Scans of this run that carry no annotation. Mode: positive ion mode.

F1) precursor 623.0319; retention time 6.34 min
DOMINANT [> 30 %]: 540.0042 / 623.0316 / 477.9848 / 558.0154
INTERMEDIATE [10–30 %]: 393.9630 / 475.9891 / 455.9822 / 413.9700 / 415.9658 / 331.9428 / 351.9499 / 541.0062
MINOR [≤ 10 %]: 457.9772 / 289.9293

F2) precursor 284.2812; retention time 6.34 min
DOMINANT [> 30 %]: 284.2817
INTERMEDIATE [10–30 %]: 102.0595 / 88.0435
MINOR [≤ 10 %]: 97.0332 / 130.0948 / 135.0877 / 100.0422 / 228.2123

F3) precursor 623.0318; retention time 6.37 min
DOMINANT [> 30 %]: 540.0038 / 623.0311 / 477.9853 / 558.0153
INTERMEDIATE [10–30 %]: 475.9896 / 455.9818 / 393.9631 / 413.9707 / 415.9662 / 331.9437
MINOR [≤ 10 %]: 541.0052 / 351.9511 / 289.9295 / 457.9777

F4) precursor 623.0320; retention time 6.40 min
DOMINANT [> 30 %]: 540.0038 / 623.0319 / 477.9851 / 558.0140
INTERMEDIATE [10–30 %]: 393.9628 / 475.9898 / 455.9826 / 413.9700 / 415.9655 / 331.9431 / 351.9508
MINOR [≤ 10 %]: 541.0063 / 289.9295 / 269.9218

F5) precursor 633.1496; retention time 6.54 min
DOMINANT [> 30 %]: 633.1523
INTERMEDIATE [10–30 %]: 357.0569 / 223.0445 / 284.9967 / 356.0611 / 355.0626 / 301.0486 / 358.0583 / 225.0437
MINOR [≤ 10 %]: 286.9922 / 300.0495 / 361.0146 / 299.0510 / 167.0319

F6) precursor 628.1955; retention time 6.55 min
DOMINANT [> 30 %]: 355.0590 / 223.0453 / 299.0498 / 284.9941 / 356.0604 / 225.0258
INTERMEDIATE [10–30 %]: 359.0201 / 357.0561 / 300.0508 / 360.0169 / 371.0929 / 281.0360 / 167.0310 / 372.0932

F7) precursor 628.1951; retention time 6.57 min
DOMINANT [> 30 %]: 355.0598 / 299.0492 / 223.0457 / 284.9960 / 356.0587 / 225.0250
INTERMEDIATE [10–30 %]: 359.0180 / 357.0573 / 281.0370 / 285.9961 / 73.0102 / 300.0473 / 371.0906 / 224.0450

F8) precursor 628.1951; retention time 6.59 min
DOMINANT [> 30 %]: 355.0595 / 223.0449 / 284.9958 / 299.0485 / 356.0624 / 225.0247
INTERMEDIATE [10–30 %]: 359.0183 / 357.0604 / 300.0499 / 266.9829 / 281.0385 / 371.0907 / 285.9957 / 224.0460

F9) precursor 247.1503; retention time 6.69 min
DOMINANT [> 30 %]: 124.0584
INTERMEDIATE [10–30 %]: 148.0611 / 120.0526 / 107.0301
MINOR [≤ 10 %]: 83.0251 / 154.0476 / 125.0636 / 165.0885 / 149.0638

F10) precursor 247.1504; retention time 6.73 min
DOMINANT [> 30 %]: 124.0590 / 148.0610
INTERMEDIATE [10–30 %]: 120.0520
MINOR [≤ 10 %]: 154.0481 / 165.0892 / 107.0289 / 83.0252 / 149.0609 / 189.0914 / 217.1151

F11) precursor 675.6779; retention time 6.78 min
DOMINANT [> 30 %]: 338.3307
INTERMEDIATE [10–30 %]: 339.3340 / 321.3031 / 303.2926 / 97.0696
MINOR [≤ 10 %]: 135.0893 / 322.3072 / 149.1075 / 163.1231 / 142.0961 / 100.0440 / 111.0862 / 304.2937 / 212.1810

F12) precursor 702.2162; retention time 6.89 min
DOMINANT [> 30 %]: 355.0604 / 299.0492 / 359.0191 / 223.0443 / 356.0614
INTERMEDIATE [10–30 %]: 284.9966 / 357.0565 / 429.0815 / 371.0913 / 300.0524 / 225.0258 / 360.0198 / 341.0072 / 430.0829

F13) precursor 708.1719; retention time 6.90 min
DOMINANT [> 30 %]: 708.1708
INTERMEDIATE [10–30 %]: 357.0561 / 358.0621 / 223.0435 / 361.0184 / 356.0643 / 301.0492 / 225.0457
MINOR [≤ 10 %]: 359.0192 / 355.0620 / 299.0492 / 300.0500 / 360.0217 / 362.0179

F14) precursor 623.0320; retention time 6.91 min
DOMINANT [> 30 %]: 540.0040 / 623.0319 / 477.9849 / 558.0150
INTERMEDIATE [10–30 %]: 393.9632 / 475.9890 / 455.9827 / 413.9701 / 415.9652 / 331.9428
MINOR [≤ 10 %]: 351.9503 / 541.0062 / 289.9294 / 457.9791

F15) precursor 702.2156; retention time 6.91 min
DOMINANT [> 30 %]: 355.0595 / 299.0494 / 359.0189 / 223.0448 / 356.0613
INTERMEDIATE [10–30 %]: 284.9962 / 300.0488 / 225.0244 / 357.0581 / 371.0913 / 429.0842 / 266.9839 / 360.0189 / 167.0326

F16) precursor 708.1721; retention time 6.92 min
DOMINANT [> 30 %]: 708.1737
INTERMEDIATE [10–30 %]: 357.0581 / 361.0167 / 360.0188
MINOR [≤ 10 %]: 358.0528 / 224.0451 / 355.0616 / 301.0497 / 356.0584 / 284.9952 / 285.9966 / 551.3281 / 286.9958 / 663.4534

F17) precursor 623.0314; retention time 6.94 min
DOMINANT [> 30 %]: 540.0036 / 623.0314 / 477.9855 / 558.0154
INTERMEDIATE [10–30 %]: 393.9632 / 475.9892 / 455.9824 / 413.9701 / 415.9654 / 331.9428
MINOR [≤ 10 %]: 351.9492 / 541.0078 / 289.9294 / 457.9775

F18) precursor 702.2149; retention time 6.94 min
DOMINANT [> 30 %]: 355.0602 / 299.0503 / 359.0187 / 223.0451 / 284.9975
INTERMEDIATE [10–30 %]: 356.0591 / 371.0906 / 429.0840 / 357.0572 / 225.0257 / 360.0177 / 281.0374 / 301.0455 / 300.0495

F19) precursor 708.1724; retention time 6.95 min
DOMINANT [> 30 %]: 708.1714
INTERMEDIATE [10–30 %]: 357.0571 / 537.4800 / 284.9950 / 358.0576 / 299.0475 / 356.0599 / 607.3854 / 194.9825 / 167.0299 / 225.0240 / 301.0499 / 495.2566
MINOR [≤ 10 %]: 299.2469

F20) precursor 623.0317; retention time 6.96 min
DOMINANT [> 30 %]: 540.0034 / 623.0316 / 477.9848 / 558.0147
INTERMEDIATE [10–30 %]: 393.9623 / 475.9894 / 455.9824 / 413.9701 / 415.9650 / 331.9422
MINOR [≤ 10 %]: 351.9495 / 541.0070 / 289.9297 / 457.9781

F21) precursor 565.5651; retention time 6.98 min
DOMINANT [> 30 %]: 310.2980 / 282.2652 / 283.2684
INTERMEDIATE [10–30 %]: 299.2932 / 281.2819 / 327.3242 / 311.3019 / 309.3174
MINOR [≤ 10 %]: 284.2756 / 328.3255 / 123.0909 / 396.1471

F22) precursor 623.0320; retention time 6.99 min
DOMINANT [> 30 %]: 540.0038 / 623.0316 / 477.9852
INTERMEDIATE [10–30 %]: 558.0159 / 475.9892 / 393.9630 / 455.9824 / 413.9704 / 415.9661 / 331.9424
MINOR [≤ 10 %]: 351.9505 / 541.0059 / 289.9300 / 457.9807

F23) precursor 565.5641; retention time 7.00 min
DOMINANT [> 30 %]: 310.2992 / 282.2658
INTERMEDIATE [10–30 %]: 283.2680 / 311.3015 / 327.3252 / 299.2925 / 309.3139 / 281.2802
MINOR [≤ 10 %]: 284.2746 / 300.2973 / 565.5687

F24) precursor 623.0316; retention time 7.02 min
DOMINANT [> 30 %]: 540.0038 / 623.0317 / 477.9844 / 558.0143
INTERMEDIATE [10–30 %]: 393.9623 / 475.9892 / 455.9812 / 413.9705 / 415.9659 / 331.9415
MINOR [≤ 10 %]: 541.0062 / 351.9503 / 289.9298 / 457.9774

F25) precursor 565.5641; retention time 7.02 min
DOMINANT [> 30 %]: 310.2986 / 282.2652
INTERMEDIATE [10–30 %]: 283.2692 / 311.3029 / 327.3257 / 299.2937 / 309.3135 / 281.2806
MINOR [≤ 10 %]: 300.2944 / 284.2756 / 328.3252

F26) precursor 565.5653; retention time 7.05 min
DOMINANT [> 30 %]: 282.2656 / 310.2989
INTERMEDIATE [10–30 %]: 299.2916 / 283.2695 / 311.3010 / 309.3145 / 327.3251 / 281.2796
MINOR [≤ 10 %]: 300.2976 / 565.5637 / 312.3073 / 284.2806

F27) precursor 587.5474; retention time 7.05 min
DOMINANT [> 30 %]: 587.5483
INTERMEDIATE [10–30 %]: 558.0186
MINOR [≤ 10 %]: 585.4275 / 393.9659 / 475.9918 / 310.2956 / 255.2168 / 283.2489

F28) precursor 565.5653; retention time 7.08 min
DOMINANT [> 30 %]: 282.2655 / 310.2987
INTERMEDIATE [10–30 %]: 311.3017 / 283.2701 / 327.3253 / 299.2930 / 309.3145 / 281.2812
MINOR [≤ 10 %]: 312.3081 / 328.3300 / 300.2981 / 284.2759

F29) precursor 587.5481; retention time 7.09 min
DOMINANT [> 30 %]: 587.5469
INTERMEDIATE [10–30 %]: 558.0112
MINOR [≤ 10 %]: 585.4371 / 475.9873 / 310.2934 / 371.1417 / 283.2472

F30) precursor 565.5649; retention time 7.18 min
DOMINANT [> 30 %]: 282.2654 / 310.2986
INTERMEDIATE [10–30 %]: 311.3013 / 283.2690 / 299.2922 / 327.3252 / 309.3151 / 281.2812
MINOR [≤ 10 %]: 328.3278 / 300.2955 / 565.5663

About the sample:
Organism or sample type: Staphylococcus sp.
Instrument: impact HD
Material: culture extract of skin isolate
Medium: TSB
Extract: SPE HLB, 100% MeOH elution
Setting: human skin isolate
Project: Human Skin Microbiome Isolates
Keywords: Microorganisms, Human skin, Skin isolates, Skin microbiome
